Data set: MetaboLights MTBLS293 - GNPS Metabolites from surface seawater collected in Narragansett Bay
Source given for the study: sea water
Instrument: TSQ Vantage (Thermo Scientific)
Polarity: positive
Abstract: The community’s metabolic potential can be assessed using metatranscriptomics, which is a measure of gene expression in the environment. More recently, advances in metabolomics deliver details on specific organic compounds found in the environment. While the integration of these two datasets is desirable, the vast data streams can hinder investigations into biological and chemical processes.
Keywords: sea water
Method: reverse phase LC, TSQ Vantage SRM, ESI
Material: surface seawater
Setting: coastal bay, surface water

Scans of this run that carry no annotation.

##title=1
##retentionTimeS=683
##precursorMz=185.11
140.9446=2815
142.9283=510
143.9009=9999
148.9824=489
157.1076=1112
164.0450=797
167.1986=4714
176.0389=340

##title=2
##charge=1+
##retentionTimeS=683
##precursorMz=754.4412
323.1074=1252
352.7268=511
367.1818=442
397.2696=583
411.0288=384
527.1741=433
543.3917=357
635.3912=313
657.4247=403
713.0745=965
719.3585=1103
737.1741=9999

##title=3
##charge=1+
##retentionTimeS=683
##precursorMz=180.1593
135.1095=310
138.9993=331
149.0777=1655
153.1319=411
163.0408=5341
164.0308=9999
168.8051=345

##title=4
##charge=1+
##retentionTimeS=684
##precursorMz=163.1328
88.9551=3169
89.9310=3374
100.9344=494
101.9224=939
106.9619=9999
107.9239=9970
146.0795=716

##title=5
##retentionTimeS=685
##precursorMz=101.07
56.9959=3318
59.0022=5097
59.9269=9999
83.1066=2085
92.0638=779

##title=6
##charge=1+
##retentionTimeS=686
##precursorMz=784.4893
308.9479=345
371.3424=384
400.0609=306
486.3904=485
573.9367=393
680.3654=339
724.2128=1030
767.2459=502
768.2341=9999

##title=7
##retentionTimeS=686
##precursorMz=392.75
148.9468=3449
149.8839=2173
166.8722=976
167.9541=430
279.0492=707
280.0321=1354
384.1276=9999
384.8478=310

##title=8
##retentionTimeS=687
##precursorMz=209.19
126.9868=9999
163.9208=772
168.0106=1178
191.0634=1256

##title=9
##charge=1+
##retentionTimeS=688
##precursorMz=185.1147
57.0034=325
74.0530=493
129.9538=1754
141.1064=881
144.9267=3115
151.0087=590
157.9600=324
165.1655=378
168.1348=1803
169.1193=9999
173.8779=557

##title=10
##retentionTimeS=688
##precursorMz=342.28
260.9622=9999
266.0552=413
279.0453=704
297.3615=641
301.0599=1343
306.1222=366
310.1825=575
323.9350=1946
333.7542=766
336.9705=1078

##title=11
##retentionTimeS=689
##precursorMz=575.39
185.1121=9999
261.9492=1081
309.9857=1814
395.3063=2605
413.4264=5976
459.4065=2790
470.7775=640
481.7402=2018
501.0143=3418
512.0748=2729
516.5356=744
521.0702=3747
529.1082=2380
530.3787=4047
533.6695=2320
539.2075=6327
557.0321=2097
558.0227=6635

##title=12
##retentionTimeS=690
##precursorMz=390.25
124.1667=349
209.1183=563
228.0531=3994
251.8074=1610
293.2280=2793
309.9167=315
319.2914=671
326.4049=2082
337.0270=773
345.2957=948
354.1669=1451
355.3954=3728
361.3936=3828
362.3227=1512
372.0475=4897
373.0709=9999
374.1243=1052
381.0760=2507

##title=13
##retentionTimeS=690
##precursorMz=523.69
205.2371=1633
247.1420=2756
359.9663=1047
361.0541=2815
373.0389=1371
382.3711=1443
388.4593=929
418.7854=4260
423.9164=1998
443.2052=1329
464.8314=1948
477.1024=3657
482.7401=1649
487.3099=3171
501.4048=1660
505.2225=9999
505.9147=2314
506.9944=2878

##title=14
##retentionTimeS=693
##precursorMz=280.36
150.0131=2412
161.0576=1518
198.1663=2478
202.0144=1721
205.2190=1996
205.9529=3366
223.7870=1546
233.9994=2392
234.9557=4250
236.0014=998
238.2009=1250
238.9537=4855
239.7819=1267
244.1261=1134
245.2107=1097
249.8934=2298
262.1176=8378
263.1743=9999

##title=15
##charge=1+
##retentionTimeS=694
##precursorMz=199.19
84.0027=643
94.0026=334
96.0936=350
96.8926=423
98.0573=453
110.9807=394
139.0348=323
141.0608=447
157.9283=9999
181.1090=1380

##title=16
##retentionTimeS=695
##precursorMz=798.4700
251.3174=1431
309.1178=1477
323.0468=989
372.0779=1019
411.3322=655
437.3735=831
440.7895=859
459.3410=1199
544.0006=1516
559.4669=496
636.7117=663
639.8928=870
691.1108=823
692.9711=1701
722.3292=500
725.4510=933
780.5130=973
781.4372=9999

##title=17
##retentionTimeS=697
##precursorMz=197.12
106.9107=491
133.0593=378
135.0023=5302
161.0076=1512
179.0231=9999

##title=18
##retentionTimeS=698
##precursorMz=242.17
157.9511=378
170.8786=330
182.1759=638
196.1686=1127
197.0726=7348
200.7780=1351
206.0263=966
207.0392=2954
223.9495=9999
225.0913=1614

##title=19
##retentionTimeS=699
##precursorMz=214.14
154.1632=321
157.9134=1067
167.9711=376
172.8309=1543
196.2175=2568
197.0699=9999

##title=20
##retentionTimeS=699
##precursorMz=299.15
107.1056=354
128.9985=944
135.0556=2632
146.9197=1555
164.8631=9999
173.1494=406
225.0304=325
241.2761=537
263.0243=568
271.2336=341
281.2673=2229

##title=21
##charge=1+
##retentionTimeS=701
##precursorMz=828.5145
354.3920=1494
487.2897=399
650.8715=1189
693.7811=411
705.9565=1290
710.1661=751
768.4092=1603
797.3274=1322
801.4112=1439
812.3290=9999

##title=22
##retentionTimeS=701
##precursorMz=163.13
88.9044=3117
100.9454=809
106.9409=9999
120.9105=306
121.8776=1030
144.9961=370

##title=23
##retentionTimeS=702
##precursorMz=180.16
89.9811=337
152.1224=493
158.9990=9999
161.7986=1504
163.1012=2717
167.8572=4235

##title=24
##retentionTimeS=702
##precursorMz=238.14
90.8643=973
117.9600=312
155.9167=331
175.2145=846
178.0487=788
179.1532=1719
182.0470=886
192.9684=4521
197.0363=4877
207.1962=850
210.1667=319
215.0495=1813
219.9501=6420
220.9988=9999
225.7548=1943

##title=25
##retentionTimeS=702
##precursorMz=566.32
183.8216=509
351.2787=587
494.8407=1284
512.2148=482
530.2710=1372
530.9323=677
548.0388=9999
548.5471=2448
549.1223=679
557.3343=868

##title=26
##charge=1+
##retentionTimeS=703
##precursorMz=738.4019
421.0733=1367
550.2122=1949
621.2422=372
631.4113=559
649.2237=9999
700.7012=331
719.8879=364

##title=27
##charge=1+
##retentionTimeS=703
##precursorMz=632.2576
227.1204=3274
261.2823=3130
337.0000=517
400.0279=2580
419.3914=1461
501.2870=1937
513.8176=3684
541.5887=3510
542.6197=2610
551.1146=1109
564.0026=9999
579.2462=5126
585.3321=2248
596.6812=7065
613.9653=1859

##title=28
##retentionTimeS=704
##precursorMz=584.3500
414.1470=530
433.9806=319
478.4265=922
479.3263=438
501.0663=513
522.8594=1459
566.2103=2668
567.1859=9999
567.8546=712
575.6841=3442

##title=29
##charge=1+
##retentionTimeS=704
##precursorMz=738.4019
328.2410=666
380.3863=314
394.1535=696
422.1118=2182
442.3222=416
537.0398=476
542.6031=516
550.2509=1013
551.5778=671
574.4257=611
622.1818=1271
631.8977=1041
649.0740=928
650.1699=9999
668.1620=415
693.3148=1258
721.2373=1440

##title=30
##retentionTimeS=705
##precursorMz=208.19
90.0339=341
149.0637=2082
166.0790=1661
166.9549=9999
172.9377=551
184.9426=2110
187.0387=536
190.9247=2783
195.7775=957

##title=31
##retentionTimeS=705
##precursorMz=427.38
128.9665=3737
149.0268=1614
157.0620=411
269.0091=9999
282.8888=679
287.0453=3244
290.8676=420
297.1847=640
301.1559=1051
314.7334=507
317.2296=355
348.1147=660
380.7631=1671
391.0439=821
399.2426=574
409.3082=455
409.9230=1914
411.4027=557

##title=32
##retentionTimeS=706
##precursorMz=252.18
110.9221=444
117.0007=889
154.1980=485
193.1634=1078
195.9065=490
207.0521=4062
207.9390=689
209.8039=1316
210.9369=5107
216.2466=1021
222.1440=713
224.0270=347
224.8407=1626
234.0123=4594
234.9084=9999
236.1068=701

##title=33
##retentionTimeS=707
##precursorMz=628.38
309.0176=633
468.4553=337
470.8851=627
476.3319=437
504.9476=514
522.8684=359
548.7854=310
566.8083=1105
568.8663=453
571.3305=311
581.9847=1064
590.1050=1112
592.2487=471
611.2533=9999
619.6525=4724

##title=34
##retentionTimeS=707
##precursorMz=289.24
145.0770=1104
161.1757=469
195.0059=678
202.0053=611
208.1264=1208
210.0675=771
213.0737=572
217.8424=446
225.1130=529
229.1660=2505
242.9239=3159
244.0642=1858
247.8175=9999
248.8639=592
253.0784=750
262.1230=406
271.1070=8139
271.9778=602

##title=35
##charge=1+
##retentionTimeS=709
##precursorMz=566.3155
185.1054=785
401.0358=1055
412.2315=3764
430.0922=2549
437.3303=2717
438.4586=1446
482.1659=3398
490.2843=3288
503.9102=2556
512.3655=1918
513.3861=4133
514.3444=3186
524.4792=7875
531.6649=8119
548.0987=2602
549.1463=8730
549.8267=9198
557.8406=9999

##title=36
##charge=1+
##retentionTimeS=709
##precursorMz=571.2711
335.2463=348
367.3626=318
401.1770=1278
409.1646=373
429.1321=1302
501.2560=1254
529.2278=3342
530.0805=448
535.2418=332
541.5623=478
552.3943=9999
553.3577=4067

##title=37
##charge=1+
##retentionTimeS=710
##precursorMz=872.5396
812.2252=3178
841.6974=2622
855.5240=7245
856.3674=9999

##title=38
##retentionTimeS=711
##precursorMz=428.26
128.8763=2219
133.1357=2253
177.0043=4553
199.1092=5790
220.9221=7211
239.2981=1250
243.0651=5502
252.2823=1206
265.1361=1042
269.0316=9999
270.0353=1247
287.1235=5024
288.0151=1192
371.3080=1190
384.1660=1007
409.3718=1168
409.8719=1784
411.0361=1527

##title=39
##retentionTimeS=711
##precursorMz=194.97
88.9208=348
133.0961=369
134.9641=1717
137.9313=519
152.9084=364
153.8806=9999
177.0588=1101

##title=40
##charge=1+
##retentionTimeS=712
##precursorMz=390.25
227.2140=980
230.0043=472
240.8351=522
245.1625=529
290.1595=646
290.8103=976
296.9675=387
304.8557=438
313.2390=441
319.2914=1188
332.0064=455
336.3151=902
337.1457=9999
355.1655=1088
369.8885=404
372.0364=3940
372.7366=715
376.2865=662

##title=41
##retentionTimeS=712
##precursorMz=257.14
89.9638=391
135.0454=394
144.9911=614
151.1494=918
178.1217=413
186.0766=943
193.0893=660
197.2074=5268
211.1642=2946
212.2613=1581
215.8943=9594
218.8680=476
228.9490=816
234.9546=763
236.2484=488
238.1187=623
239.0866=9999
240.1260=1875

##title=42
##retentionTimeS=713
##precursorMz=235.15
100.9230=7406
123.0779=471
144.9933=531
179.0837=9999
188.8166=500
192.8463=1413
193.9830=6547
203.1059=400
204.8595=489
207.1055=811
217.1037=775
218.0529=1230

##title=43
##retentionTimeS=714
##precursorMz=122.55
60.0000=487
78.9477=1066
95.0000=545
101.9049=9999
106.0833=564

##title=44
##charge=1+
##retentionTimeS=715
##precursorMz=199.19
68.9911=500
69.9326=469
80.8757=343
82.9428=1291
84.0059=495
96.0275=643
97.0005=582
97.9875=950
108.1008=752
110.9763=614
126.0365=327
157.9586=9999
163.1513=706
181.0042=2798

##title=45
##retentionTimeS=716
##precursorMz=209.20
71.9539=410
94.9473=948
127.0173=9999
148.9245=833
152.9894=389
162.9384=483
165.0101=469
167.0291=358
167.8124=3383
172.9561=390
191.0473=4338
194.0893=531

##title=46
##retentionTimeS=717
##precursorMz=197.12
107.0450=337
134.9741=4541
161.0543=1468
179.0491=9999

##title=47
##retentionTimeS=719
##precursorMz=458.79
132.9781=318
177.1592=858
198.9929=525
221.1848=1725
243.1060=649
264.9633=765
308.8534=346
353.2506=665
406.0936=1092
428.5237=366
436.6548=614
440.4590=351
441.1904=474
449.7138=409
450.2360=9999

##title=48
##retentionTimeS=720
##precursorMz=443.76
130.9978=1481
146.9966=1179
195.2215=1427
227.8994=1413
229.8389=1523
243.0001=1706
269.9614=1706
308.9069=1940
330.7141=1312
380.6786=2010
402.7306=1683
409.0891=2634
420.4566=1457
421.6692=2040
427.1897=7636
434.0327=1622
435.1192=9999
435.7470=3379

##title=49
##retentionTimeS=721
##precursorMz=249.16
186.1419=1261
189.0503=459
193.0924=561
202.7938=388
203.9939=9999
207.9249=1108
230.9001=2531
240.7658=457

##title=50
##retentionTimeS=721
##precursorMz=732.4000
257.8864=1767
344.0925=2502
534.2610=6342
586.3477=3000
616.9167=435
686.5920=3869
696.3362=5331
714.3880=9999
715.1694=2411

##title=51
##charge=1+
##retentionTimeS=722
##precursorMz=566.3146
184.0977=6738
277.7345=1446
319.0392=774
337.0352=850
354.7424=1715
369.0656=2436
450.5127=2407
476.5752=895
490.2192=1157
512.3640=2839
513.1694=834
522.1812=1230
529.2975=2951
530.1903=9984
531.3799=1356
538.0577=1254
548.1187=9999
548.8776=6098

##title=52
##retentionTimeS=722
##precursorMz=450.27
133.1153=1175
155.1242=2275
177.2031=6401
199.0700=7138
221.1185=4843
243.2247=9999
265.1516=6000
287.0226=1301
317.7605=1163
327.2982=1089
331.1261=1604
356.1838=1932
371.2422=1837
403.9162=2121
406.1685=1753
414.0664=1680
428.2794=1954
432.1166=3139

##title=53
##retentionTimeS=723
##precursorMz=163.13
88.9284=2480
91.0016=762
101.0068=590
106.9853=9999
120.9235=500
121.8455=2215
145.0272=756

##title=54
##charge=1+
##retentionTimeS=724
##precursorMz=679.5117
322.3164=846
435.3690=829
548.4684=4753
566.4155=891
652.2252=476
661.5115=9999

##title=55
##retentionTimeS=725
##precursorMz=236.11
158.9931=9999
179.0451=835
180.1379=802
194.9335=579
218.1357=1220
218.9530=1087

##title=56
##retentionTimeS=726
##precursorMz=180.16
88.0513=4614
89.9624=1737
98.0988=7255
111.9601=878
113.1250=489
124.1202=1207
136.0000=306
136.9837=3390
138.0910=4533
138.8701=4325
152.0187=7730
156.9567=456
159.0363=3195
160.1198=2381
162.0000=6748
163.1825=9999

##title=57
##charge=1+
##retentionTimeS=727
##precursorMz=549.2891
183.9520=542
267.2141=830
319.3638=1600
336.8700=565
339.0832=1485
361.1125=1175
386.8226=3847
389.2211=3803
427.0728=2790
467.3271=3669
480.7575=1822
491.9159=2435
508.4568=682
521.5579=1970
531.3685=9999
532.1689=3213
537.2448=3916
539.8134=1429

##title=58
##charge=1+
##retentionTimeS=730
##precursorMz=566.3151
184.0939=2418
258.0403=422
261.0286=409
380.6658=614
389.2078=424
389.9876=456
450.2664=520
451.0488=1240
453.2343=886
471.5153=1296
472.3393=1078
498.9184=514
512.9377=1377
530.1796=635
531.4590=1189
548.2717=6093
549.3916=9999
550.2902=435

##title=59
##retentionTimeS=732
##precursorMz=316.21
133.0248=394
153.1108=388
170.9085=1235
193.1001=906
209.1651=342
210.9776=8002
227.1047=1369
245.1051=2469
263.0645=9999
270.0776=568
271.3241=530
272.8989=615
275.0332=724
275.9476=484
281.1071=6371
298.0092=716
298.7459=848

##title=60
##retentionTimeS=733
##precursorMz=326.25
213.2121=589
214.0502=840
233.1510=379
269.2870=2091
270.1200=1700
280.0477=652
281.1148=489
285.1407=516
290.2548=320
307.9985=1854
309.1497=9999
311.2845=370

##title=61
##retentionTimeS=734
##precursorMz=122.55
79.0322=4870
89.0350=5186
94.9460=9999
103.9058=7075
109.0000=914

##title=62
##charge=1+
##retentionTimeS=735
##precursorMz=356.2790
123.1597=9999
154.1866=2099
184.8392=5292
208.1036=4301
210.9995=1066
234.7410=2761
269.0858=1110
292.1985=2519
311.3741=7343
311.9974=1321
314.3670=1568
314.9216=2301
315.7431=1215
320.2778=6874
321.1159=8251
324.9189=2207
338.1601=1076
339.0054=5829

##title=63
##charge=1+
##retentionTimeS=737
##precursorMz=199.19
68.9105=460
81.0044=423
82.9894=917
83.9387=492
93.0265=434
94.0569=529
96.9793=809
97.9597=888
107.9854=377
111.1250=681
113.9783=390
121.0629=474
122.1342=880
157.9538=9999
162.9895=372
178.1356=666
181.0679=1704
187.1531=429

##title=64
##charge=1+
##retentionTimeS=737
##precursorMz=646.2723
482.4223=1918
485.0333=1837
524.9500=2507
526.6624=1301
533.2603=3598
553.8682=1671
590.8072=895
601.0714=9999
621.2823=1865
628.9603=5732
634.9602=6210

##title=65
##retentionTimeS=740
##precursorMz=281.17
167.0277=307
199.0870=341
206.9716=417
227.1274=1215
234.8773=515
245.1547=4470
263.1501=9999

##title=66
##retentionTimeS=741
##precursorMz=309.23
114.9594=771
116.9614=6562
174.8967=9999
193.0603=1567
233.0258=3176
251.0465=1537
263.2980=309
268.1548=374
291.1886=1523

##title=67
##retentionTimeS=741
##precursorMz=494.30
168.0767=1407
176.9107=5805
199.0952=5522
221.0331=9999
243.0012=5493
263.1770=1081
265.0541=5986
309.0847=2149
355.2021=1631
373.9853=1150
428.1180=1721
431.4335=983
436.8756=1200
448.0918=2109
450.1324=3855
472.1647=2624
476.1730=1383
485.1987=2009

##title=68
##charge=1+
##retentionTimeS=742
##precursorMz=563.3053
220.8730=854
242.9914=3691
272.2155=629
341.1205=3352
400.4725=1095
429.1171=1792
456.5502=542
457.3678=656
474.1298=418
492.5020=1623
508.1735=891
509.0519=1449
526.8696=1932
537.3109=1178
544.8331=9999
545.5883=6386

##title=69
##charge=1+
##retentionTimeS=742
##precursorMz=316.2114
171.0047=1211
172.1192=1005
210.1732=574
211.0325=3547
211.9115=5209
228.1224=1085
245.2081=345
246.1483=3469
264.0337=9999
275.7877=1378
281.0990=439
281.9893=9755
299.0246=1096
308.7744=550

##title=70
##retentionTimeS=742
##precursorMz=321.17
149.0886=1124
156.0475=1262
209.0632=329
211.0909=316
233.0620=2531
239.1212=1012
247.0580=317
249.9276=372
251.1993=1098
260.8747=487
276.1670=383
279.0995=9999
280.0970=384
285.1703=773
303.1543=8402

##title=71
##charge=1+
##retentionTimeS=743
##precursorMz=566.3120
184.0439=542
389.1016=550
432.2685=600
450.2058=6010
512.3307=407
513.0784=466
530.2110=4353
548.2669=9999
549.0978=330

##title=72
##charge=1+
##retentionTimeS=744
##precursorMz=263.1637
135.1779=387
146.9680=487
149.1639=654
161.0061=586
163.1624=550
165.1085=530
183.0515=360
185.0819=464
199.2039=1373
209.0224=734
217.0044=1921
221.0299=1130
227.1458=3227
235.2450=360
245.1172=9999

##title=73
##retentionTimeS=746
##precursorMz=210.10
127.0977=9999
129.8877=689
140.9637=1914
147.1172=689
151.1261=922
154.1093=1800
166.9341=842
167.9220=4218
168.8229=9926
173.9294=1424
174.9761=1299
180.8892=1120
182.0639=2297
186.9232=908
191.9431=1795
192.9609=4331
194.0619=5253
195.1146=748

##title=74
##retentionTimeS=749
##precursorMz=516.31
155.0943=1644
176.9836=6845
190.0581=1272
199.0816=7211
220.9899=9999
242.9376=6025
264.8721=3938
283.3105=1312
287.1791=1573
308.9526=2318
353.0200=2788
397.2285=989
418.1965=848
457.2262=1219
472.0717=2192
474.7872=1225
494.1620=3371
498.1678=1163
